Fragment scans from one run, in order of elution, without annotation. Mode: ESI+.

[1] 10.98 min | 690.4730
ProductMz | 667.457 | 667.793 | 668.127 | 668.462 | 668.796 | 669.138 | 670.950 | 671.197 | 671.448 | 687.141 | 687.471 | 687.800
Abund | 81 | 100 | 66 | 35 | 10 | 3 | 3 | 6 | 3 | 3 | 4 | 4

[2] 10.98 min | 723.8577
ProductMz | 117.094 | 186.129 | 347.203 | 388.245 | 409.266 | 417.269 | 424.278 | 438.290 | 446.290 | 447.294 | 467.310 | 475.308 | 504.336 | 533.354 | 562.371 | 667.458 | 667.794 | 668.127 | 668.462 | 668.797 | 721.469 | 721.820
Abund | 12 | 11 | 12 | 18 | 19 | 11 | 13 | 13 | 24 | 11 | 13 | 12 | 12 | 15 | 13 | 100 | 97 | 66 | 28 | 13 | 11 | 17

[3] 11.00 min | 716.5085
ProductMz | 117.093 | 409.268 | 419.262 | 424.277 | 447.293 | 453.296 | 467.311 | 482.319 | 496.331 | 505.338 | 511.336 | 540.358 | 563.376 | 667.455 | 667.796 | 668.126 | 679.462 | 709.471 | 713.983 | 714.234 | 714.484 | 714.977
Abund | 53 | 52 | 38 | 50 | 58 | 50 | 56 | 62 | 52 | 52 | 45 | 45 | 43 | 72 | 100 | 67 | 47 | 44 | 45 | 44 | 51 | 42

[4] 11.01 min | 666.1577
ProductMz | 117.094 | 157.108 | 175.136 | 351.225 | 371.243 | 380.247 | 380.752 | 389.252 | 409.268 | 409.773 | 438.291 | 438.792 | 447.293 | 467.311 | 467.814 | 496.333 | 496.832 | 505.336 | 525.353 | 554.376 | 563.378 | 621.419
Abund | 38 | 32 | 41 | 34 | 35 | 52 | 33 | 75 | 64 | 50 | 91 | 36 | 100 | 69 | 39 | 72 | 41 | 77 | 41 | 42 | 82 | 81

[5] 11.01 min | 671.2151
ProductMz | 667.458 | 667.792 | 668.126 | 668.461 | 668.795 | 669.130
Abund | 23 | 100 | 88 | 38 | 15 | 5

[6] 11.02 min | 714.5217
ProductMz | 117.095 | 389.252 | 395.249 | 424.276 | 438.289 | 447.293 | 453.294 | 467.311 | 477.303 | 482.310 | 505.336 | 540.364 | 563.379 | 621.425 | 667.458 | 667.793 | 668.123 | 679.464 | 709.479 | 711.482 | 711.821 | 712.153
Abund | 31 | 33 | 31 | 41 | 34 | 31 | 43 | 28 | 29 | 33 | 30 | 27 | 32 | 33 | 84 | 100 | 67 | 27 | 29 | 84 | 56 | 54

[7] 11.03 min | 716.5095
ProductMz | 117.092 | 389.251 | 395.253 | 409.268 | 424.275 | 438.289 | 447.291 | 453.294 | 467.312 | 482.311 | 496.336 | 511.341 | 621.420 | 667.794 | 668.125 | 679.460 | 709.473 | 714.229 | 714.483
Abund | 76 | 71 | 75 | 85 | 99 | 94 | 94 | 75 | 86 | 89 | 70 | 95 | 80 | 100 | 98 | 67 | 78 | 69 | 100

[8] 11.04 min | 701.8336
ProductMz | 108.089 | 117.095 | 132.106 | 157.123 | 175.135 | 389.252 | 409.266 | 431.279 | 433.280 | 438.287 | 467.309 | 489.325 | 496.329 | 505.329 | 667.460 | 679.471 | 682.128 | 682.462 | 682.802 | 683.131 | 699.473 | 699.727
Abund | 18 | 33 | 31 | 15 | 32 | 23 | 18 | 21 | 15 | 19 | 24 | 20 | 15 | 17 | 24 | 19 | 85 | 100 | 41 | 30 | 16 | 16

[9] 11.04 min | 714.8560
ProductMz | 117.095 | 366.233 | 380.243 | 389.255 | 395.255 | 419.263 | 424.273 | 438.288 | 447.295 | 453.294 | 505.335 | 511.336 | 563.383 | 621.416 | 667.457 | 667.788 | 668.128 | 668.461 | 679.459 | 711.481 | 711.819 | 712.153
Abund | 48 | 42 | 45 | 52 | 42 | 42 | 44 | 46 | 67 | 76 | 52 | 43 | 41 | 45 | 100 | 75 | 79 | 42 | 52 | 54 | 58 | 63

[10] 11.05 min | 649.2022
ProductMz | 87.049 | 99.082 | 108.089 | 117.094 | 133.088 | 137.109 | 157.127 | 175.136 | 233.180 | 389.251 | 447.293 | 483.306 | 505.331 | 563.380 | 606.391 | 621.416 | 645.681 | 645.933 | 646.179 | 646.462 | 646.966 | 647.453
Abund | 60 | 50 | 77 | 78 | 41 | 64 | 39 | 63 | 40 | 73 | 87 | 39 | 71 | 50 | 39 | 54 | 84 | 57 | 48 | 94 | 100 | 52

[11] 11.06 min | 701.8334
ProductMz | 117.094 | 132.104 | 175.135 | 389.250 | 409.268 | 433.278 | 438.284 | 447.291 | 460.304 | 467.309 | 489.325 | 496.332 | 505.338 | 518.340 | 621.423 | 665.443 | 682.136 | 682.194 | 682.465 | 682.798 | 699.474 | 699.978
Abund | 56 | 41 | 30 | 34 | 37 | 37 | 30 | 38 | 41 | 44 | 30 | 31 | 41 | 29 | 32 | 28 | 71 | 37 | 100 | 40 | 42 | 29

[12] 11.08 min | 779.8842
ProductMz | 133.088 | 151.087 | 233.179 | 461.298 | 519.330 | 525.353 | 548.346 | 667.453 | 667.790 | 668.122 | 701.478 | 701.811 | 716.152 | 716.487 | 716.823 | 717.157 | 730.827 | 731.495 | 760.512 | 764.854 | 777.512 | 777.759
Abund | 36 | 41 | 39 | 39 | 37 | 51 | 42 | 74 | 100 | 48 | 49 | 51 | 75 | 93 | 88 | 40 | 52 | 48 | 36 | 53 | 44 | 38

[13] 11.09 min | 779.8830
ProductMz | 175.135 | 233.175 | 403.250 | 439.278 | 447.292 | 461.794 | 467.816 | 490.314 | 519.327 | 548.356 | 554.362 | 621.417 | 667.439 | 701.485 | 701.818 | 716.152 | 716.497 | 716.825 | 731.174 | 731.498 | 764.850 | 765.189
Abund | 46 | 46 | 44 | 45 | 56 | 54 | 44 | 40 | 51 | 57 | 45 | 64 | 43 | 59 | 94 | 100 | 53 | 53 | 58 | 60 | 77 | 59

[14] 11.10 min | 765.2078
ProductMz | 175.135 | 417.269 | 424.275 | 447.288 | 497.317 | 511.345 | 511.831 | 667.453 | 668.124 | 687.139 | 701.484 | 701.813 | 702.155 | 702.484 | 709.461 | 716.155 | 716.488 | 716.824 | 717.168 | 745.505 | 745.837 | 763.522
Abund | 30 | 28 | 39 | 29 | 49 | 36 | 31 | 32 | 35 | 33 | 44 | 42 | 31 | 39 | 27 | 72 | 100 | 79 | 45 | 37 | 43 | 33

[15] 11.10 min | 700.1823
ProductMz | 117.094 | 375.232 | 389.250 | 409.267 | 433.276 | 447.293 | 460.298 | 467.307 | 489.322 | 496.324 | 525.351 | 563.375 | 679.457 | 682.202 | 682.454 | 696.464 | 696.714 | 696.807 | 696.962 | 697.143 | 697.216 | 697.471
Abund | 46 | 34 | 32 | 49 | 45 | 44 | 29 | 34 | 40 | 32 | 38 | 41 | 41 | 29 | 40 | 31 | 71 | 32 | 100 | 57 | 61 | 73

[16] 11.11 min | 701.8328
ProductMz | 117.094 | 380.250 | 389.250 | 402.259 | 431.280 | 433.277 | 438.289 | 447.293 | 460.299 | 467.310 | 489.322 | 496.332 | 505.333 | 525.350 | 563.375 | 679.458 | 682.458
Abund | 86 | 80 | 74 | 73 | 95 | 80 | 78 | 77 | 100 | 89 | 100 | 75 | 70 | 81 | 87 | 79 | 65

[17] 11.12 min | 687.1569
ProductMz | 380.247 | 389.250 | 409.266 | 438.288 | 438.792 | 447.294 | 467.310 | 467.811 | 496.333 | 505.334 | 525.348 | 563.380 | 621.419 | 667.453 | 667.790 | 668.125 | 668.456 | 670.946 | 671.190 | 671.446 | 679.462 | 685.452
Abund | 16 | 25 | 24 | 28 | 14 | 27 | 28 | 16 | 24 | 25 | 17 | 18 | 18 | 75 | 100 | 52 | 32 | 15 | 18 | 14 | 26 | 25

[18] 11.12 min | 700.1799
ProductMz | 375.232 | 380.244 | 389.251 | 402.262 | 409.268 | 431.279 | 433.281 | 438.286 | 447.295 | 467.308 | 489.316 | 491.320 | 496.331 | 563.378 | 621.414 | 665.442 | 679.463 | 696.714 | 696.810 | 696.959 | 697.209 | 697.469
Abund | 21 | 20 | 24 | 24 | 28 | 34 | 25 | 22 | 27 | 27 | 25 | 20 | 30 | 21 | 21 | 21 | 29 | 73 | 22 | 100 | 52 | 32

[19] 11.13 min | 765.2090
ProductMz | 99.085 | 175.136 | 409.265 | 410.263 | 438.289 | 447.290 | 467.310 | 468.298 | 497.326 | 504.333 | 511.337 | 526.341 | 526.843 | 563.370 | 686.798 | 701.482 | 701.814 | 702.145 | 716.160 | 716.487 | 739.479 | 750.514
Abund | 35 | 44 | 52 | 47 | 49 | 49 | 56 | 35 | 49 | 43 | 48 | 36 | 46 | 37 | 52 | 57 | 52 | 33 | 38 | 100 | 41 | 36

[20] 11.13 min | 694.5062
ProductMz | 175.135 | 389.249 | 402.262 | 409.266 | 431.278 | 431.780 | 433.281 | 438.291 | 447.292 | 460.303 | 460.804 | 467.312 | 489.316 | 489.825 | 491.318 | 496.327 | 505.331 | 518.348 | 668.122 | 692.129 | 692.461 | 692.960
Abund | 47 | 46 | 99 | 99 | 89 | 54 | 85 | 86 | 69 | 75 | 43 | 89 | 61 | 41 | 47 | 64 | 49 | 61 | 60 | 56 | 100 | 73

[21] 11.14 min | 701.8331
ProductMz | 117.094 | 380.247 | 402.261 | 409.269 | 431.281 | 438.289 | 447.293 | 460.301 | 460.804 | 467.310 | 489.321 | 505.337 | 607.398 | 679.459
Abund | 86 | 84 | 100 | 95 | 84 | 98 | 74 | 86 | 69 | 76 | 84 | 68 | 69 | 74

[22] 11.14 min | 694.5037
ProductMz | 117.093 | 175.135 | 373.240 | 375.238 | 380.246 | 389.252 | 402.263 | 409.270 | 431.280 | 433.273 | 438.288 | 447.293 | 460.304 | 460.802 | 467.310 | 489.320 | 491.321 | 496.330 | 518.342 | 547.363 | 692.461 | 692.957
Abund | 49 | 41 | 58 | 46 | 59 | 45 | 67 | 96 | 77 | 44 | 78 | 47 | 88 | 43 | 67 | 65 | 41 | 58 | 56 | 47 | 100 | 58

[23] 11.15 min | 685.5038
ProductMz | 351.226 | 389.254 | 409.268 | 438.287 | 447.291 | 467.310 | 496.333 | 496.832 | 505.335 | 525.350 | 563.379 | 621.420 | 667.459 | 667.786 | 679.461 | 681.952 | 682.132 | 682.204 | 682.460 | 682.698 | 682.797 | 683.139
Abund | 16 | 23 | 25 | 28 | 26 | 34 | 21 | 18 | 30 | 16 | 18 | 34 | 22 | 26 | 27 | 29 | 39 | 43 | 100 | 20 | 48 | 34

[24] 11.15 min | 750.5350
ProductMz | 132.104 | 446.280 | 447.293 | 467.314 | 475.305 | 489.334 | 504.336 | 563.371 | 621.419 | 679.458 | 686.808 | 687.137 | 687.476 | 701.472 | 701.815 | 702.147 | 702.486 | 707.724 | 730.832 | 731.164 | 731.497 | 747.521
Abund | 18 | 21 | 18 | 20 | 40 | 18 | 30 | 20 | 21 | 21 | 30 | 37 | 26 | 43 | 87 | 100 | 35 | 37 | 40 | 33 | 30 | 19

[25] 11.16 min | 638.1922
ProductMz | 175.038 | 628.409 | 634.427 | 634.670 | 635.173 | 635.417
Abund | 48 | 59 | 48 | 88 | 100 | 94

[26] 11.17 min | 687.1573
ProductMz | 380.247 | 389.252 | 409.267 | 438.291 | 438.790 | 447.293 | 467.309 | 496.332 | 496.828 | 505.335 | 525.351 | 563.378 | 621.417 | 667.456 | 679.459 | 685.460
Abund | 56 | 58 | 71 | 65 | 38 | 55 | 80 | 58 | 33 | 56 | 42 | 54 | 63 | 38 | 88 | 100

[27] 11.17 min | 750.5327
ProductMz | 117.092 | 157.125 | 175.134 | 388.246 | 389.253 | 424.271 | 446.288 | 475.303 | 496.334 | 505.326 | 525.346 | 533.348 | 621.416 | 686.805 | 687.143 | 701.479 | 701.809 | 702.152 | 730.828 | 731.161 | 731.504 | 748.516
Abund | 31 | 30 | 30 | 50 | 36 | 31 | 33 | 48 | 37 | 34 | 29 | 40 | 28 | 58 | 49 | 80 | 90 | 100 | 35 | 41 | 28 | 42

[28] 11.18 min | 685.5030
ProductMz | 313.199 | 380.245 | 389.252 | 409.267 | 409.768 | 438.291 | 447.292 | 467.309 | 467.813 | 496.331 | 505.335 | 525.350 | 563.376 | 621.413 | 667.453 | 679.458 | 681.947 | 682.130 | 682.202 | 682.459 | 682.707 | 682.800
Abund | 23 | 46 | 37 | 54 | 24 | 63 | 52 | 43 | 31 | 39 | 39 | 27 | 41 | 44 | 23 | 51 | 26 | 44 | 27 | 100 | 24 | 25

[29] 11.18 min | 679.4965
ProductMz | 117.094 | 175.133 | 186.127 | 233.174 | 351.227 | 371.243 | 380.249 | 380.751 | 389.251 | 409.267 | 409.768 | 438.288 | 438.791 | 447.294 | 467.309 | 467.810 | 496.330 | 496.835 | 505.333 | 525.350 | 525.847 | 554.374
Abund | 36 | 32 | 33 | 27 | 41 | 32 | 70 | 29 | 65 | 88 | 45 | 87 | 47 | 55 | 100 | 53 | 69 | 36 | 45 | 56 | 28 | 32

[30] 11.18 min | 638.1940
ProductMz | 226.955 | 366.229 | 467.302 | 505.320 | 635.413 | 636.410
Abund | 55 | 49 | 52 | 59 | 100 | 56

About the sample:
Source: Mus musculus
Instrument: impact
Preparation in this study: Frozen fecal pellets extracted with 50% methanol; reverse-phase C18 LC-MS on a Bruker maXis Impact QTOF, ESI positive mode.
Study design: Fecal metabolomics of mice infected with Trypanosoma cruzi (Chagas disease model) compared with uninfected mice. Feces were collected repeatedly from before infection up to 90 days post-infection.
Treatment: uninfected control
Latitude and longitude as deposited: 32.84 N, 117.26 W
Time: day 64 post-infection
Infection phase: post
Material: feces
Health: healthy
Extract: 50% methanol
Method: LC-MS C18 positive ESI, maXis Impact
